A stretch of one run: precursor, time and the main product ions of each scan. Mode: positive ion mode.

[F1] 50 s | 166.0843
strong (>30%): 120.0804 166.0860
medium (5-30%): 121.0822 131.0469
weak (<5%): 93.0685 103.0519 104.0568 131.0775 149.0664

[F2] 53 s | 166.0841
strong (>30%): 120.0803 166.0863
weak (<5%): 103.0564 121.0827

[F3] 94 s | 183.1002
strong (>30%): 159.9719 183.0975
medium (5-30%): 80.9478 97.9662 99.0441 109.0639 141.9546 160.9634 161.9743 163.1077 165.0957 177.9875
weak (<5%): 113.9643 128.1639

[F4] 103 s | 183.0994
strong (>30%): 159.9696 183.1014
medium (5-30%): 85.0268 97.9693 99.0423 115.9780 124.0403 140.0422 141.9567 177.9860
weak (<5%): 113.9570 131.9702 144.1606

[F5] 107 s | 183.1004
strong (>30%): 183.0986
medium (5-30%): 95.0876 133.0299 141.9542 149.0600 159.9685 165.0986 177.9846

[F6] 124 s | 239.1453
strong (>30%): 239.1474
medium (5-30%): 130.0861 133.0833 134.0920 136.9260 177.1118 179.0615 195.1305 199.0867 209.0846 212.9968 213.9198 221.1392

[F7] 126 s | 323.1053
strong (>30%): 277.0945
medium (5-30%): 221.0803 279.1126 285.1134 287.0800 295.1060 295.1447 295.1849 298.9484 303.1368 305.0928
weak (<5%): 233.0471

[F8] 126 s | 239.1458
strong (>30%): 133.0883
medium (5-30%): 89.0653 107.0669 140.0763 151.1016 177.1127 181.0795 202.0828 203.0256 221.1078

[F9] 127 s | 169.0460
strong (>30%): 109.0680 114.9652 141.0500 151.0060
medium (5-30%): 150.0285

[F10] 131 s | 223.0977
strong (>30%): 223.0946
medium (5-30%): 164.1021

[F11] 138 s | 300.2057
strong (>30%): 283.1761 300.2036
medium (5-30%): 89.0508 125.1007 133.0942 168.1037 170.0551 177.1096 203.0744 227.9711 235.0492 239.1526 243.1656 257.2411 265.1378 284.1733
weak (<5%): 181.0891 256.0399

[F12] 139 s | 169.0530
strong (>30%): 93.0721 105.0672 109.0275 110.0686 141.0549
medium (5-30%): 140.0750

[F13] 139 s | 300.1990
strong (>30%): 283.1752
medium (5-30%): 133.0871 177.1116 206.0196 235.0390 240.0599 284.1762 300.1989
weak (<5%): 112.1190 185.1317 197.0828 227.1879 239.1366 254.1316 254.1516 257.2467 265.1784 281.1040

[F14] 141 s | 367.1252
strong (>30%): 321.1218
medium (5-30%): 163.0347 169.0750 173.1405 182.0963 189.0471 206.9973 207.0603 233.0772 233.1615 251.0738 265.1017 277.0890 277.1074 297.1477 322.1254 333.1324 365.1690
weak (<5%): 236.0982 349.1792

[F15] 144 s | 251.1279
strong (>30%): 109.0991 177.0740 187.0797 217.1069 223.0457

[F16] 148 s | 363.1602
strong (>30%): 167.0703 363.1619
medium (5-30%): 151.0977 197.0725 211.0761 243.1264 275.1190 275.9882 279.1230 281.1292 292.0067 345.1282 361.0235 361.1380

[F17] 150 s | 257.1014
strong (>30%): 257.1015
medium (5-30%): 116.0702 133.0872 137.0621 166.0958 185.1568 216.0237 237.0800 238.2175 251.0473

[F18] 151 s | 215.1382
strong (>30%): 199.1392

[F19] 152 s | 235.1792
strong (>30%): 235.1773
medium (5-30%): 86.0920 125.0312 173.0775 191.1044 201.1230 212.9550 215.0246 219.0906

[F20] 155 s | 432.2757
strong (>30%): 415.2541
medium (5-30%): 133.0864 177.1107 204.0656 221.1393 303.0791 304.0768 413.1952 432.2796
weak (<5%): 109.1089 181.0448 223.9952 239.1537 269.1097 285.0875 363.1631 371.2252 387.0421 390.1856 416.2544

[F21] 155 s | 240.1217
strong (>30%): 240.1219
medium (5-30%): 85.0005 85.0470 85.1001 199.1722
weak (<5%): 95.0725

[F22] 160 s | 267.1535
strong (>30%): 267.1536
medium (5-30%): 113.9593 151.0697 167.0645 199.1002 213.1087 243.0329 249.0427 249.1095 265.1390
weak (<5%): 251.1282 260.1836

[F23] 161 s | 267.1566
strong (>30%): 267.1559
medium (5-30%): 166.0498 179.1062 183.1004 223.1278 249.1095
weak (<5%): 102.0543 165.0905 175.1370 189.0932 193.0555 194.9780 213.0741 250.1201

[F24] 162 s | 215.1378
strong (>30%): 215.1410
medium (5-30%): 126.1264 139.0747 155.0334 156.1154 162.0959 181.1572 196.1340

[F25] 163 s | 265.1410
strong (>30%): 121.0375 265.1403
medium (5-30%): 123.0403 160.0704 173.1016 191.0464 205.0794 212.0599 224.0958 229.1306 245.0706 247.2266 261.1096

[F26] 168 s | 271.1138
strong (>30%): 271.1131
medium (5-30%): 165.0503 184.0866 217.0849 219.2104 239.0044 247.0211 265.0348 266.0325
weak (<5%): 143.0126 152.0165 195.1359 237.7703 253.0315 267.0376

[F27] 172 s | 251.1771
strong (>30%): 97.1013 143.1028 169.0924 177.1188 179.0888 191.0993 193.0858 196.0644 217.1349 226.9881 233.0818 233.1489

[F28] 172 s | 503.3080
strong (>30%): 133.0906 177.1112 200.0505 503.3009
medium (5-30%): 89.0616 168.0351 175.0897 181.0448 207.1198 253.2281 263.1265 265.1533 268.1572 273.1196 305.1538 322.9756 327.1995 357.0994 408.0922 415.2469 441.1817 462.0390

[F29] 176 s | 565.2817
strong (>30%): 565.2885
medium (5-30%): 171.0662 185.0828 219.0955 231.1054 262.1237 267.9891 291.0635 303.0968 307.1032 307.1519 309.1262 319.0873 340.1571 386.0153 417.1571 563.0269 563.1409
weak (<5%): 368.1108 500.1903 513.1354 545.3223

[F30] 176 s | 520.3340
strong (>30%): 503.3076 520.3383
medium (5-30%): 89.0620 133.0872 175.0975 177.1132 189.0978 219.0989 221.1377 238.1129 265.1627 267.1565 504.3090 505.3147
weak (<5%): 181.0510 291.9388 309.1977 393.1277 397.2430 454.9348 480.4897 517.2908

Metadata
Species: Homo sapiens
MS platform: maXis
Preparation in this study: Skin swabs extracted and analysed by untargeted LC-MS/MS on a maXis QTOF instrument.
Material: skin swab
Clinical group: psoriasis
Project: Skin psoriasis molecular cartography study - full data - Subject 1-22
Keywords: Skin, Psoriasis
MassIVE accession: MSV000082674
